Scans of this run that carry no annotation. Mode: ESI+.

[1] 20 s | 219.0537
98.970=9999, 158.987=2386, 159.024=1830

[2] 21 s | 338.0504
179.039=9999, 177.044=9013, 285.047=2214, 88.065=1677, 71.039=1499, 90.062=668, 230.052=485, 124.044=428

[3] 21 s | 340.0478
179.042=9999, 181.039=4599, 177.043=4409, 71.039=1813, 287.048=1339, 88.063=1285, 285.042=754, 143.052=740, 90.060=699, 232.044=419

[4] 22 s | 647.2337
647.233=9999, 629.225=2705, 315.133=1048, 630.224=876, 587.209=521, 529.199=488, 511.200=486, 530.194=455, 315.100=434, 611.227=431, 341.112=408, 289.111=405, 298.108=402, 587.186=352, 442.177=342, 299.134=342, 205.095=291, 333.110=287, 528.193=281, 512.189=276, 442.152=263, 547.211=258

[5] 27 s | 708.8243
610.852=9999, 512.871=7436, 332.893=5654, 316.919=4875, 234.916=4448, 414.902=3576, 708.832=2995, 136.938=2101, 218.943=1255, 528.867=975, 610.774=924, 664.869=514, 648.760=508, 430.883=414

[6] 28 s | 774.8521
774.855=9999, 316.916=6059, 496.897=4631, 594.877=4226, 218.943=3354, 578.893=3161, 676.875=2195, 234.919=2058, 136.939=1974, 414.891=1753, 300.947=1583, 714.908=1504, 332.897=1466, 676.932=1463, 398.929=1444, 512.874=1092, 714.814=1074, 480.911=793, 382.940=786, 480.923=617, 610.839=596, 594.913=588

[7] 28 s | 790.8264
594.878=9999, 316.917=9057, 610.861=6391, 332.890=6025, 512.866=5102, 234.917=4804, 218.946=4284, 496.899=3720, 693.096=3076, 414.883=3059, 496.878=2976, 414.907=2961, 300.948=2605, 136.940=1758, 692.858=1756, 632.754=1678, 496.935=1488, 730.778=1354, 610.837=1208, 730.731=902, 692.832=878, 692.888=878

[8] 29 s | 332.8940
136.940=9999, 234.917=9023, 332.895=2304, 272.942=942

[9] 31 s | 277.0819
277.086=9999, 217.017=1421, 157.021=624, 177.099=580, 96.925=552, 129.072=495, 98.977=402, 79.059=221, 119.087=204, 107.090=193, 216.926=183, 199.032=88, 157.053=78, 151.114=77

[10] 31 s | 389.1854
389.187=9999, 105.070=5283, 195.035=3735, 106.073=3293, 116.969=1659, 371.060=1484, 283.106=634, 121.061=596, 107.078=428, 302.971=328, 331.049=257, 329.000=256, 130.059=215

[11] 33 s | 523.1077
425.136=9999, 523.103=1033

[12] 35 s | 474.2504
59.063=9999, 414.205=8605, 88.078=3787, 387.180=2136, 60.067=1418, 432.219=1024, 457.324=839, 105.072=632, 267.119=412

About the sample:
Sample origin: Homo sapiens
Study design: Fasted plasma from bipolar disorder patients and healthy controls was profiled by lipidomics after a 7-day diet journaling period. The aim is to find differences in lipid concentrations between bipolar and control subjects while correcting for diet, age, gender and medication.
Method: positive mode QTOF
Clinical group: healthy control
Material: fasted plasma
Project: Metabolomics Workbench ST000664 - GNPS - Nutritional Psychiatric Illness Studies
